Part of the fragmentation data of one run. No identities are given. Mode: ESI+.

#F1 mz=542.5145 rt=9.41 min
<pre>
542.516 ... 100.0
524.504 ... 80.2
270.279 ... 34.0
525.505 ... 30.4
252.270 ... 21.1
272.260 ... 8.4
240.268 ... 7.7
506.492 ... 7.3
526.510 ... 6.7
253.272 ... 5.8
271.279 ... 3.8
288.289 ... 3.0
507.503 ... 2.6
273.262 ... 2.5
</pre>

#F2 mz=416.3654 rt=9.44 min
<pre>
416.365 ... 100.0
151.075 ... 61.2
191.105 ... 14.7
150.069 ... 11.6
152.081 ... 9.2
177.089 ... 4.2
205.125 ... 4.2
192.114 ... 3.5
135.080 ... 2.4
173.098 ... 2.2
219.139 ... 2.2
206.126 ... 2.1
</pre>

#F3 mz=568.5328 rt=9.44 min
<pre>
264.269 ... 100.0
550.518 ... 69.5
565.567 ... 45.2
282.278 ... 44.6
551.521 ... 34.6
310.316 ... 26.3
252.268 ... 21.2
265.271 ... 18.6
532.512 ... 17.7
283.282 ... 16.5
548.513 ... 14.6
568.533 ... 13.8
566.576 ... 12.2
552.531 ... 11.4
566.512 ... 11.4
284.297 ... 10.9
299.313 ... 8.9
311.311 ... 8.9
309.329 ... 8.6
199.150 ... 8.3
438.351 ... 8.2
308.297 ... 7.8
121.100 ... 7.4
276.269 ... 6.8
477.361 ... 6.5
165.092 ... 6.0
170.157 ... 6.0
119.078 ... 5.8
</pre>

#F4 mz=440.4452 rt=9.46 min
<pre>
438.505 ... 100.0
440.446 ... 53.2
98.980 ... 28.9
174.187 ... 28.9
100.989 ... 13.5
230.247 ... 13.5
202.217 ... 12.7
353.080 ... 12.4
283.266 ... 11.6
145.088 ... 11.3
83.078 ... 11.0
259.214 ... 9.9
323.346 ... 9.9
421.357 ... 9.9
87.040 ... 9.6
147.116 ... 9.4
203.137 ... 9.1
422.362 ... 8.5
124.119 ... 8.3
125.133 ... 8.3
183.180 ... 8.3
228.195 ... 8.0
240.271 ... 8.0
278.104 ... 8.0
203.178 ... 7.7
310.311 ... 7.7
199.117 ... 7.4
422.425 ... 7.4
</pre>

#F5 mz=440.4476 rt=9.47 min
<pre>
438.500 ... 100.0
98.983 ... 41.7
440.443 ... 27.8
174.182 ... 17.5
230.240 ... 17.2
156.171 ... 16.5
438.425 ... 9.9
202.219 ... 9.0
163.147 ... 8.7
151.143 ... 8.5
379.214 ... 8.5
155.012 ... 8.0
240.267 ... 6.8
121.100 ... 6.4
421.353 ... 6.1
80.973 ... 5.7
263.007 ... 5.4
438.368 ... 5.4
149.118 ... 5.2
203.141 ... 5.2
325.193 ... 5.2
279.177 ... 5.0
397.407 ... 5.0
239.149 ... 4.7
139.113 ... 4.5
212.183 ... 4.5
212.237 ... 4.5
378.425 ... 4.2
</pre>

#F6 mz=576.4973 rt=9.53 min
<pre>
576.501 ... 100.0
573.370 ... 10.7
555.532 ... 7.3
127.117 ... 6.8
527.291 ... 5.4
279.249 ... 5.2
556.524 ... 5.2
83.090 ... 5.1
247.183 ... 4.9
556.432 ... 4.9
161.091 ... 4.8
517.418 ... 4.6
528.380 ... 4.6
546.420 ... 4.5
573.510 ... 4.5
256.265 ... 4.4
157.122 ... 4.2
278.260 ... 4.2
229.144 ... 4.1
351.262 ... 4.1
453.209 ... 4.1
165.093 ... 3.9
281.252 ... 3.9
307.232 ... 3.9
573.448 ... 3.9
322.267 ... 3.8
556.486 ... 3.8
573.566 ... 3.8
</pre>

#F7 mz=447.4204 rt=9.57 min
<pre>
447.417 ... 100.0
445.239 ... 21.4
125.059 ... 14.4
445.368 ... 12.8
85.095 ... 5.6
205.129 ... 5.0
139.071 ... 4.6
348.245 ... 4.3
181.045 ... 3.7
221.149 ... 3.4
429.386 ... 3.4
98.982 ... 3.3
289.280 ... 3.1
445.133 ... 3.1
125.130 ... 2.5
137.059 ... 2.4
228.044 ... 2.4
444.382 ... 2.4
445.441 ... 2.4
</pre>

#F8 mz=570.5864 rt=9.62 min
<pre>
552.537 ... 100.0
284.294 ... 57.1
266.284 ... 51.5
553.541 ... 38.0
534.525 ... 35.8
254.285 ... 13.2
280.297 ... 11.6
554.544 ... 11.5
326.305 ... 10.6
535.529 ... 10.3
302.305 ... 9.8
267.289 ... 9.7
285.298 ... 7.6
536.533 ... 6.7
268.262 ... 5.6
81.068 ... 5.3
254.253 ... 4.9
111.120 ... 4.8
516.513 ... 4.7
268.299 ... 4.7
298.311 ... 4.6
191.175 ... 4.3
286.263 ... 3.7
251.239 ... 3.5
325.788 ... 3.3
95.083 ... 3.1
510.484 ... 3.1
149.134 ... 3.1
</pre>

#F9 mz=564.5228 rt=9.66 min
<pre>
564.524 ... 100.0
262.252 ... 91.5
544.512 ... 45.6
561.329 ... 40.6
280.263 ... 35.4
562.512 ... 33.7
263.257 ... 29.2
133.089 ... 23.5
545.511 ... 21.4
241.157 ... 17.8
177.110 ... 16.1
284.299 ... 15.4
295.213 ... 15.4
562.321 ... 15.0
266.285 ... 14.3
282.278 ... 13.8
562.405 ... 13.5
310.315 ... 11.4
527.515 ... 10.9
372.385 ... 10.7
526.508 ... 10.7
250.251 ... 10.4
411.429 ... 10.4
283.282 ... 10.0
552.548 ... 10.0
562.557 ... 9.7
101.093 ... 9.5
121.099 ... 9.3
</pre>

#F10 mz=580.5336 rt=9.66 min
<pre>
262.254 ... 100.0
562.523 ... 47.9
563.526 ... 27.0
280.262 ... 22.6
250.254 ... 19.7
263.259 ... 15.8
265.250 ... 11.6
577.442 ... 9.5
544.506 ... 8.9
578.440 ... 8.2
517.423 ... 6.1
300.294 ... 5.5
564.526 ... 5.5
562.424 ... 5.1
105.072 ... 5.0
577.397 ... 4.8
545.509 ... 4.5
281.263 ... 4.4
296.293 ... 4.1
209.155 ... 4.0
245.228 ... 3.9
278.283 ... 3.9
119.082 ... 3.7
268.267 ... 3.7
303.234 ... 3.7
219.202 ... 3.6
564.563 ... 3.5
206.131 ... 3.4
</pre>

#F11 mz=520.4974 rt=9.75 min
<pre>
517.347 ... 100.0
87.056 ... 76.9
251.186 ... 68.0
503.470 ... 68.0
520.495 ... 67.3
270.317 ... 55.1
89.058 ... 37.4
195.127 ... 36.1
518.381 ... 33.3
177.112 ... 32.6
479.335 ... 30.6
285.045 ... 27.2
429.943 ... 25.9
517.401 ... 25.2
508.936 ... 22.4
284.285 ... 21.1
177.060 ... 20.4
189.141 ... 20.4
396.376 ... 20.4
518.350 ... 19.0
254.285 ... 18.4
462.375 ... 18.4
323.837 ... 17.7
233.170 ... 17.0
281.258 ... 17.0
478.280 ... 15.6
145.119 ... 15.0
267.161 ... 15.0
</pre>

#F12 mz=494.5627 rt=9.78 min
<pre>
494.564 ... 100.0
98.984 ... 10.6
435.355 ... 3.4
453.349 ... 1.5
127.972 ... 1.5
285.180 ... 1.4
492.545 ... 1.4
305.264 ... 1.3
478.513 ... 1.3
137.015 ... 1.2
267.167 ... 1.2
460.103 ... 1.2
492.408 ... 1.2
435.258 ... 1.1
463.734 ... 1.1
141.071 ... 1.0
185.095 ... 1.0
446.477 ... 1.0
270.313 ... 0.9
453.300 ... 0.9
492.510 ... 0.9
401.204 ... 0.8
457.336 ... 0.8
491.300 ... 0.8
350.703 ... 0.8
438.341 ... 0.7
492.346 ... 0.7
</pre>

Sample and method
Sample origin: Homo sapiens
Instrument: maXis
Study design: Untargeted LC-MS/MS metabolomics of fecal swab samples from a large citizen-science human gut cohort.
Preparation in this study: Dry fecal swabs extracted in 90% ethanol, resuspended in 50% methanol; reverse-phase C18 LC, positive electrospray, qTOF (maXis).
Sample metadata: material: feces; extract: 90% ethanol, resuspended in 50% methanol
Project: AmericanGut3K dataset
Keywords: Fecal
MassIVE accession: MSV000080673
